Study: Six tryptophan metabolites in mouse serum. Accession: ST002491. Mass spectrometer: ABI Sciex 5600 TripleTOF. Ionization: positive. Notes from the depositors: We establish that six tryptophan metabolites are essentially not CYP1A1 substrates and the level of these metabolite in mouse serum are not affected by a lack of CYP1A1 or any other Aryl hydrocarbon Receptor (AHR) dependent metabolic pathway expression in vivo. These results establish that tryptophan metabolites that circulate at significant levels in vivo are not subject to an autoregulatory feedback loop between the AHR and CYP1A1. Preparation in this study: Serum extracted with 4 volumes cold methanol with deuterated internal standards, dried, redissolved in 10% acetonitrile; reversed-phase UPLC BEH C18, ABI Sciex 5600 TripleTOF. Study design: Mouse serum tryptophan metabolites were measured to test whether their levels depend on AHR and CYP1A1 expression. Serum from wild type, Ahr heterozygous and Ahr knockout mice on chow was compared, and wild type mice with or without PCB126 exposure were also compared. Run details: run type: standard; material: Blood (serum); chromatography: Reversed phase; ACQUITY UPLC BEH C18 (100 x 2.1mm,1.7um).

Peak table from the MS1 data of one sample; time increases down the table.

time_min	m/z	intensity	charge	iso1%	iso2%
9.82	69.044	1.1e2	-	-	-
9.82	237.112	9.2e1	-	-	-
9.82	158.003	9.2e1	-	-	-
9.82	82.014	8.4e1	-	-	-
9.82	140.961	7.9e1	-	-	-
9.82	165.091	7.7e1	-	-	-
9.82	204.098	7.6e1	-	-	-
9.82	109.100	6.9e1	-	-	-
9.86	235.132	1.4e2	-	-	-
9.86	337.108	8.7e1	-	-	-
9.86	383.204	7.7e1	-	-	-
9.94	295.154	1.8e2	-	-	-
9.94	329.156	1.8e2	-	-	-
9.94	279.092	1.7e2	-	-	-
9.94	309.132	1.5e2	-	-	-
9.94	475.284	1.1e2	-	-	-
9.94	249.185	9.7e1	-	-	-
9.94	398.765	9.1e1	-	-	-
9.94	171.062	6.9e1	-	-	-
9.94	277.142	6.0e1	-	-	-
9.98	371.102	4.4e2	-	-	-
9.98	387.198	3.7e2	-	-	-
9.98	526.293	3.7e2	-	-	-
9.98	172.977	3.3e2	-	-	-
9.98	256.080	2.9e2	-	-	-
9.98	365.196	2.5e2	-	-	-
9.98	140.993	2.2e2	-	-	-
9.98	225.109	2.2e2	-	-	-
9.98	341.097	2.0e2	-	-	-
9.98	784.576	1.9e2	-	-	-
9.98	237.149	1.8e2	-	-	-
9.98	253.104	1.6e2	-	-	-
9.98	275.162	1.5e2	-	-	-
9.98	214.915	1.5e2	-	-	-
9.98	325.162	1.2e2	-	-	-
9.98	115.939	1.1e2	-	-	-
9.98	94.064	9.0e1	-	-	-
9.98	285.281	9.0e1	-	-	-
9.98	205.085	8.6e1	-	-	-
9.98	186.982	8.2e1	-	-	-
10.02	125.095	3.1e2	-	-	-
10.02	114.971	2.9e2	-	-	-
10.02	396.264	2.3e2	-	-	-
10.02	511.348	2.2e2	-	-	-
10.02	315.142	2.0e2	-	-	-
10.02	432.275	1.8e2	-	-	-
10.02	87.924	1.5e2	-	-	-
10.02	226.180	1.5e2	-	-	-
10.02	445.123	1.0e2	-	-	-
10.02	382.281	9.6e1	-	-	-
10.02	70.990	8.3e1	-	-	-
10.02	157.122	7.7e1	-	-	-
10.06	239.126	1.1e2	-	-	-
10.06	201.073	8.0e1	-	-	-
10.10	234.097	1.3e2	-	-	-
10.10	221.153	8.9e1	-	-	-
10.14	330.199	1.3e2	-	-	-
10.14	223.133	1.1e2	-	-	-
10.18	82.996	3.7e2	-	-	-
10.18	194.118	3.6e2	-	-	-
10.18	156.966	3.5e2	-	-	-
10.18	327.138	3.0e2	-	-	-
10.18	133.928	2.9e2	-	-	-
10.18	277.101	2.6e2	-	-	-
10.18	271.116	2.4e2	-	-	-
10.18	349.189	2.2e2	-	-	-
10.18	414.266	2.1e2	-	-	-
10.18	323.184	2.1e2	-	-	-
10.18	301.141	1.9e2	-	-	-
10.18	108.961	1.9e2	-	-	-
10.18	371.206	1.8e2	-	-	-
10.18	155.069	1.7e2	-	-	-
10.18	191.105	1.6e2	-	-	-
10.18	120.968	1.5e2	-	-	-
10.18	257.248	1.5e2	-	-	-
10.18	195.137	1.5e2	-	-	-
10.18	148.933	1.4e2	-	-	-
10.18	429.244	1.4e2	-	-	-
10.22	389.251	1.1e3	1	23	-
10.22	384.300	1.5e2	-	-	-
10.22	489.306	1.5e2	-	-	-
10.22	547.342	1.0e2	-	-	-
10.22	483.352	8.1e1	-	-	-
10.22	230.891	6.9e1	-	-	-
10.26	73.028	4.1e2	-	-	-
10.26	262.050	3.9e2	-	-	-
10.26	401.217	2.2e2	-	-	-
10.26	333.204	9.0e1	-	-	-
10.26	211.169	7.6e1	-	-	-
10.26	285.166	7.1e1	-	-	-
10.30	243.120	3.8e2	-	-	-
10.30	499.206	3.7e2	-	-	-
10.30	367.269	3.3e2	-	-	-
10.30	245.100	3.0e2	-	-	-
10.30	355.112	2.3e2	-	-	-
10.30	393.213	2.3e2	-	-	-
10.30	309.226	2.3e2	-	-	-
10.30	251.189	1.8e2	-	-	-
10.30	187.923	1.6e2	-	-	-
10.30	253.141	1.5e2	-	-	-
10.30	257.101	1.5e2	-	-	-
10.30	309.167	1.5e2	-	-	-
10.30	267.155	1.3e2	-	-	-
10.30	219.898	1.1e2	-	-	-
10.30	337.167	9.9e1	-	-	-
10.30	338.219	9.2e1	-	-	-
10.30	352.237	7.6e1	-	-	-
10.34	782.575	5.2e2	1	36	-
10.34	327.179	2.1e2	-	-	-
10.34	316.177	2.1e2	-	-	-
10.34	441.207	2.0e2	-	-	-
10.34	475.287	2.0e2	-	-	-
10.34	337.225	2.0e2	-	-	-
10.34	53.844	1.9e2	-	-	-
10.34	123.098	1.8e2	-	-	-
10.34	319.155	1.7e2	-	-	-
10.34	243.885	1.5e2	-	-	-
10.34	476.304	1.5e2	-	-	-
10.34	144.982	1.3e2	-	-	-
10.34	191.935	1.1e2	-	-	-
10.38	225.912	1.6e2	-	-	-
10.38	299.115	1.5e2	-	-	-
10.38	445.277	1.3e2	-	-	-
10.38	109.101	1.2e2	-	-	-
10.38	459.258	9.8e1	-	-	-
10.38	273.103	8.5e1	-	-	-
10.38	134.080	7.7e1	-	-	-
10.38	197.117	6.7e1	-	-	-
10.38	129.052	5.9e1	-	-	-
10.42	151.075	5.8e2	-	-	-
10.42	425.170	3.7e2	-	-	-
10.42	193.158	2.3e2	-	-	-
10.42	345.146	2.3e2	-	-	-
10.42	207.135	2.1e2	-	-	-
10.42	261.130	2.0e2	-	-	-
10.42	327.176	1.6e2	-	-	-
10.42	178.123	1.3e2	-	-	-
10.42	383.367	1.3e2	-	-	-
10.42	216.125	1.1e2	-	-	-
10.42	323.147	1.1e2	-	-	-
10.42	283.151	1.0e2	-	-	-
10.42	225.149	9.7e1	-	-	-
10.42	119.086	8.0e1	-	-	-
10.42	155.105	6.9e1	-	-	-
10.42	59.049	6.8e1	-	-	-
10.46	233.151	2.5e2	-	-	-
10.46	257.247	1.3e2	-	-	-
10.46	275.893	1.1e2	-	-	-
10.46	97.953	6.4e1	-	-	-
10.49	139.111	2.0e2	-	-	-
10.49	211.096	1.3e2	-	-	-
10.53	257.136	8.6e2	-	-	-
10.53	432.277	1.9e2	-	-	-
10.53	239.088	1.5e2	-	-	-
10.53	293.198	1.4e2	-	-	-
10.53	250.181	1.4e2	-	-	-
10.53	341.097	1.1e2	-	-	-
10.53	336.129	1.1e2	-	-	-
10.53	437.236	1.0e2	-	-	-
10.53	161.096	9.9e1	-	-	-
10.53	287.147	9.7e1	-	-	-
10.53	251.163	9.1e1	-	-	-
10.53	357.262	7.2e1	-	-	-
10.53	316.181	7.2e1	-	-	-
10.53	263.161	6.9e1	-	-	-
10.57	244.191	1.3e3	-	-	-
10.57	118.086	5.3e2	-	-	-
10.57	327.140	4.3e2	-	-	-
10.57	309.130	4.2e2	-	-	-
10.57	349.185	2.9e2	-	-	-
10.57	131.967	2.5e2	-	-	-
10.57	81.937	2.2e2	-	-	-
10.57	293.175	1.4e2	-	-	-
10.57	67.522	1.4e2	-	-	-
10.57	417.210	1.4e2	-	-	-
10.57	223.988	1.3e2	-	-	-
10.57	274.170	1.2e2	-	-	-
10.57	301.074	1.1e2	-	-	-
10.57	245.079	8.8e1	-	-	-
10.65	256.078	1.0e2	-	-	-
10.69	236.163	6.9e2	1	17	-
10.69	389.992	3.9e2	-	-	-
10.69	309.229	2.9e2	-	-	-
10.69	157.999	2.8e2	-	-	-
10.69	214.180	2.3e2	-	-	-
10.69	297.167	1.0e2	-	-	-
10.69	183.101	7.9e1	-	-	-
10.69	212.135	7.9e1	-	-	-
10.73	489.304	2.3e2	-	-	-
10.73	195.102	1.7e2	-	-	-
10.73	351.237	1.6e2	-	-	-
10.73	365.196	1.5e2	-	-	-
10.73	337.225	1.4e2	-	-	-
10.73	325.162	1.2e2	-	-	-
10.73	183.063	1.1e2	-	-	-
10.73	237.111	1.1e2	-	-	-
10.73	249.147	1.1e2	-	-	-
10.73	383.206	1.1e2	-	-	-
10.73	209.937	1.0e2	-	-	-
10.73	512.347	9.5e1	-	-	-
